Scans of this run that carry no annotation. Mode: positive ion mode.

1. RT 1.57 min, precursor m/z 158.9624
1) 144.0783 = 100%
2) 130.0622 = 54%
3) 131.9727 = 38%
4) 117.0568 = 30%
5) 117.0769 = 30%
6) 115.0532 = 25%
7) 105.0700 = 22%
8) 102.0425 = 21%
9) 118.0575 = 20%
10) 138.9626 = 20%
11) 103.0526 = 19%
12) 155.0582 = 18%
13) 143.0604 = 17%
14) 145.0827 = 17%

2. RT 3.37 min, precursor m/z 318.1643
1) 286.1660 = 100%
2) 244.1656 = 81%
3) 300.1703 = 39%
4) 120.0797 = 35%
5) 255.1120 = 31%
6) 147.1115 = 23%
7) 199.1156 = 23%
8) 227.1179 = 22%
9) 129.1008 = 19%
10) 130.0853 = 14%
11) 245.1688 = 11%
12) 318.1658 = 10%
13) 301.1726 = 10%
14) 226.1534 = 9%

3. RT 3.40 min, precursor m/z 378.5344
1) 244.1633 = 100%
2) 233.1283 = 70%
3) 273.1457 = 58%
4) 110.0693 = 57%
5) 341.6777 = 53%
6) 272.1583 = 43%
7) 167.0795 = 42%
8) 376.1838 = 41%
9) 259.0756 = 40%
10) 337.1836 = 37%
11) 185.0782 = 34%
12) 136.0741 = 34%
13) 196.0604 = 34%
14) 185.1271 = 33%

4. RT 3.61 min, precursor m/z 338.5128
1) 244.1652 = 100%
2) 110.0697 = 51%
3) 147.1115 = 26%
4) 226.1273 = 25%
5) 129.1008 = 23%
6) 240.1259 = 22%
7) 143.1167 = 20%
8) 244.1288 = 19%
9) 312.1518 = 17%
10) 217.1327 = 14%
11) 274.1523 = 13%
12) 245.1674 = 12%
13) 298.1546 = 12%
14) 226.1548 = 12%

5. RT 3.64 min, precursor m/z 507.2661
1) 507.2660 = 100%
2) 244.1661 = 17%
3) 110.0699 = 10%
4) 129.1004 = 5%
5) 244.1291 = 5%
6) 438.7368 = 3%
7) 488.2857 = 3%
8) 298.1534 = 3%
9) 266.1634 = 3%
10) 313.1250 = 3%
11) 147.1111 = 3%
12) 504.2386 = 3%
13) 312.1547 = 2%
14) 371.6890 = 2%

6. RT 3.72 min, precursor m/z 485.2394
1) 244.1284 = 100%
2) 245.1300 = 86%
3) 341.1815 = 65%
4) 217.1320 = 57%
5) 246.1339 = 31%
6) 314.1732 = 28%
7) 342.1860 = 28%
8) 213.1221 = 27%
9) 422.2124 = 21%
10) 110.0700 = 20%
11) 483.2436 = 19%
12) 243.1040 = 18%
13) 419.7203 = 18%
14) 218.1366 = 17%

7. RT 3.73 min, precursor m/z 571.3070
1) 428.2131 = 100%
2) 217.1335 = 93%
3) 230.1128 = 74%
4) 245.1289 = 71%
5) 331.1608 = 66%
6) 120.0804 = 36%
7) 226.1172 = 35%
8) 215.1391 = 28%
9) 217.0818 = 17%
10) 234.1101 = 16%
11) 314.1706 = 16%
12) 243.1360 = 16%
13) 213.0860 = 15%
14) 429.2149 = 14%

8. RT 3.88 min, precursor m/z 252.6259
1) 120.0789 = 100%
2) 110.0697 = 73%
3) 103.0522 = 24%
4) 129.1018 = 18%
5) 107.0471 = 17%
6) 132.0809 = 13%
7) 95.0578 = 12%
8) 227.0899 = 11%
9) 115.0507 = 11%
10) 118.0661 = 10%
11) 130.0614 = 10%
12) 170.0562 = 10%
13) 234.1283 = 10%
14) 105.0431 = 9%

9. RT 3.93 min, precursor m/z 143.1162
1) 128.0486 = 100%
2) 117.0553 = 85%
3) 130.0472 = 54%
4) 115.0518 = 46%
5) 118.0631 = 26%
6) 121.9648 = 25%
7) 105.0441 = 24%
8) 105.0757 = 24%
9) 127.0554 = 24%
10) 97.0738 = 22%
11) 100.9412 = 21%
12) 135.0917 = 20%
13) 102.0120 = 18%
14) 119.9475 = 18%

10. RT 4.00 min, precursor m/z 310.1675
1) 244.1651 = 100%
2) 104.0511 = 77%
3) 217.1333 = 26%
4) 147.1117 = 25%
5) 226.1546 = 16%
6) 120.0790 = 16%
7) 129.1009 = 15%
8) 130.0850 = 12%
9) 245.1676 = 11%
10) 245.1272 = 10%
11) 245.1503 = 9%
12) 251.1214 = 8%
13) 308.1024 = 8%
14) 286.1643 = 6%

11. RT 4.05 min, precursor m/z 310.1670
1) 244.1652 = 100%
2) 104.0511 = 79%
3) 217.1332 = 25%
4) 147.1117 = 24%
5) 129.1008 = 17%
6) 120.0794 = 15%
7) 245.1683 = 13%
8) 226.1544 = 12%
9) 245.1283 = 11%
10) 130.0850 = 10%
11) 245.1485 = 8%
12) 308.1021 = 6%
13) 286.1650 = 5%
14) 101.1055 = 5%

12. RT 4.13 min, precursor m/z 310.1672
1) 244.1652 = 100%
2) 104.0510 = 80%
3) 147.1114 = 25%
4) 217.1331 = 24%
5) 129.1006 = 15%
6) 245.1682 = 12%
7) 130.0849 = 12%
8) 120.0791 = 12%
9) 226.1548 = 11%
10) 245.1285 = 10%
11) 245.1494 = 8%
12) 286.1660 = 6%
13) 218.1367 = 4%
14) 106.0469 = 4%

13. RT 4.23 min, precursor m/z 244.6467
1) 130.0638 = 100%
2) 188.0704 = 54%
3) 120.0798 = 51%
4) 159.0919 = 45%
5) 126.1007 = 44%
6) 118.0648 = 34%
7) 154.0734 = 29%
8) 146.0583 = 28%
9) 223.0883 = 26%
10) 170.0584 = 25%
11) 132.0805 = 23%
12) 115.0845 = 23%
13) 105.0682 = 21%
14) 131.0679 = 20%

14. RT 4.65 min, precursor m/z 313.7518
1) 142.0850 = 100%
2) 114.0897 = 94%
3) 213.1597 = 51%
4) 188.1754 = 31%
5) 185.1647 = 26%
6) 313.7515 = 18%
7) 301.2597 = 13%
8) 196.1329 = 10%
9) 220.1676 = 9%
10) 227.1755 = 7%
11) 143.0883 = 7%
12) 171.1493 = 7%
13) 214.1626 = 6%
14) 150.1286 = 5%

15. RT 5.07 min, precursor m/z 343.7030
1) 229.1543 = 100%
2) 214.1296 = 50%
3) 142.0963 = 30%
4) 112.0853 = 15%
5) 169.1084 = 14%
6) 311.1822 = 14%
7) 197.1035 = 13%
8) 156.0938 = 12%
9) 230.1574 = 11%
10) 120.0793 = 11%
11) 157.1081 = 9%
12) 155.0807 = 8%
13) 186.1348 = 7%
14) 217.1335 = 6%

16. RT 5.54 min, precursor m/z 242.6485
1) 105.0690 = 100%
2) 98.0588 = 28%
3) 120.0796 = 26%
4) 103.0518 = 19%
5) 122.0950 = 15%
6) 103.0742 = 10%
7) 106.0722 = 8%
8) 147.0715 = 6%
9) 153.0644 = 6%
10) 241.1449 = 6%
11) 137.0457 = 6%
12) 154.0674 = 5%
13) 112.0241 = 5%
14) 148.0175 = 5%

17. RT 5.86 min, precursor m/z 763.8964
1) 244.1292 = 100%
2) 245.1304 = 16%
3) 656.3247 = 12%
4) 147.0750 = 8%
5) 360.1911 = 6%
6) 365.2190 = 5%
7) 657.3292 = 5%
8) 230.1125 = 4%
9) 507.2580 = 4%
10) 609.3391 = 4%
11) 263.1393 = 4%
12) 763.8978 = 4%
13) 217.1326 = 3%
14) 357.2124 = 3%

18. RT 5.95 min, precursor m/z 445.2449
1) 136.0744 = 100%
2) 235.1437 = 95%
3) 229.1544 = 94%
4) 383.2282 = 83%
5) 399.2024 = 43%
6) 263.1388 = 40%
7) 245.1283 = 34%
8) 217.1332 = 30%
9) 286.1757 = 27%
10) 155.0804 = 23%
11) 384.2318 = 14%
12) 236.1467 = 14%
13) 230.1577 = 10%
14) 314.1789 = 10%

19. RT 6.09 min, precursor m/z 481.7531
1) 120.0793 = 100%
2) 223.1073 = 55%
3) 230.1130 = 53%
4) 130.0637 = 43%
5) 326.1714 = 18%
6) 227.1025 = 14%
7) 245.1281 = 14%
8) 171.1127 = 12%
9) 217.1324 = 10%
10) 143.1175 = 10%
11) 365.2191 = 10%
12) 337.2228 = 10%
13) 471.2234 = 9%
14) 116.0689 = 9%

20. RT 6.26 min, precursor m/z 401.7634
1) 110.0693 = 100%
2) 229.1548 = 68%
3) 116.0684 = 66%
4) 251.1497 = 59%
5) 183.1490 = 47%
6) 376.1953 = 30%
7) 362.1819 = 24%
8) 166.0602 = 20%
9) 136.0750 = 19%
10) 120.0795 = 18%
11) 234.1212 = 16%
12) 223.1558 = 15%
13) 252.1559 = 14%
14) 364.2330 = 13%

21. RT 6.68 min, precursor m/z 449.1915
1) 232.1344 = 100%
2) 215.1067 = 80%
3) 110.0688 = 55%
4) 449.1898 = 54%
5) 116.0691 = 52%
6) 250.1438 = 36%
7) 149.0225 = 28%
8) 251.0471 = 28%
9) 233.1159 = 27%
10) 287.1808 = 27%
11) 372.1460 = 25%
12) 133.0837 = 24%
13) 116.0932 = 24%
14) 155.0809 = 23%

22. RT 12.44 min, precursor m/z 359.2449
1) 241.0209 = 100%
2) 210.9928 = 85%
3) 95.0842 = 84%
4) 313.2746 = 59%
5) 208.9952 = 55%
6) 150.9890 = 55%
7) 243.0215 = 51%
8) 152.9855 = 38%
9) 164.9857 = 37%
10) 163.0697 = 36%
11) 268.2979 = 35%
12) 148.9725 = 34%
13) 128.9644 = 34%
14) 166.9860 = 33%

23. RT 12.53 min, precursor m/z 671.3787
1) 141.1126 = 100%
2) 531.2723 = 19%
3) 119.0847 = 17%
4) 112.0853 = 14%
5) 323.1848 = 11%
6) 267.1230 = 11%
7) 133.0840 = 8%
8) 489.2517 = 7%
9) 415.1763 = 5%
10) 545.3096 = 5%
11) 142.1135 = 5%
12) 433.1835 = 5%
13) 532.2811 = 5%
14) 397.1945 = 4%

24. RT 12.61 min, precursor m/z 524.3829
1) 359.2440 = 100%
2) 313.2744 = 61%
3) 239.2365 = 60%
4) 360.2431 = 54%
5) 359.7452 = 36%
6) 360.7437 = 29%
7) 479.2497 = 28%
8) 240.1294 = 21%
9) 405.2132 = 17%
10) 95.0843 = 15%
11) 314.2777 = 14%
12) 357.7463 = 14%
13) 358.2463 = 13%
14) 361.2431 = 12%

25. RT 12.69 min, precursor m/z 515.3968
1) 185.0798 = 100%
2) 307.2621 = 32%
3) 350.7574 = 32%
4) 351.2528 = 27%
5) 327.2032 = 25%
6) 350.2664 = 24%
7) 243.9440 = 24%
8) 379.9120 = 22%
9) 472.2105 = 22%
10) 359.2857 = 20%
11) 187.0857 = 20%
12) 480.2054 = 17%
13) 133.0872 = 17%
14) 129.9881 = 17%

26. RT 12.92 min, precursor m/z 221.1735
1) 137.9639 = 100%
2) 96.9364 = 97%
3) 214.9796 = 30%
4) 95.0821 = 28%
5) 180.1757 = 28%
6) 109.9672 = 22%
7) 141.9954 = 22%
8) 187.1215 = 22%
9) 209.1545 = 22%
10) 109.0632 = 21%
11) 120.9599 = 19%
12) 145.0672 = 19%
13) 118.9966 = 18%
14) 133.1005 = 17%

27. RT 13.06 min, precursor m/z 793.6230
1) 221.1747 = 100%
2) 250.1779 = 74%
3) 266.1723 = 26%
4) 222.1785 = 14%
5) 251.1806 = 13%
6) 362.3036 = 9%
7) 206.1517 = 9%
8) 408.3069 = 8%
9) 220.1672 = 8%
10) 178.1197 = 6%
11) 294.1675 = 5%
12) 249.1709 = 4%
13) 164.1056 = 4%
14) 267.1749 = 4%

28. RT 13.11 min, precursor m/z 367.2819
1) 184.8893 = 100%
2) 367.2827 = 82%
3) 158.9645 = 45%
4) 281.0489 = 38%
5) 149.1310 = 31%
6) 252.8737 = 31%
7) 129.9844 = 28%
8) 328.2967 = 28%
9) 267.0010 = 26%
10) 365.2844 = 26%
11) 106.9665 = 25%
12) 163.0063 = 25%
13) 182.0344 = 25%
14) 191.0196 = 24%

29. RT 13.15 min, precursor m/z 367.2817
1) 367.2809 = 100%
2) 109.0994 = 38%
3) 151.0956 = 34%
4) 95.0828 = 30%
5) 186.8865 = 26%
6) 107.9645 = 25%
7) 260.8487 = 19%
8) 252.8709 = 19%
9) 267.0017 = 19%
10) 301.2119 = 19%
11) 184.8881 = 18%
12) 160.9104 = 17%
13) 159.9694 = 17%
14) 227.8768 = 17%

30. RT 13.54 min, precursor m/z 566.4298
1) 226.9519 = 100%
2) 362.9245 = 33%
3) 430.9111 = 20%
4) 158.9646 = 19%
5) 294.9366 = 9%
6) 387.2731 = 8%
7) 157.1244 = 6%
8) 133.0853 = 6%
9) 371.2249 = 6%
10) 372.2279 = 5%
11) 115.0737 = 5%
12) 562.8539 = 5%
13) 137.1297 = 5%
14) 129.9881 = 5%

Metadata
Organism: Photorhabdus
Acquired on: impact
Preparation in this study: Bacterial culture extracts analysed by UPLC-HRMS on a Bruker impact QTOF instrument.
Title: Xenorhabdus Photorhabdus GoetheUni
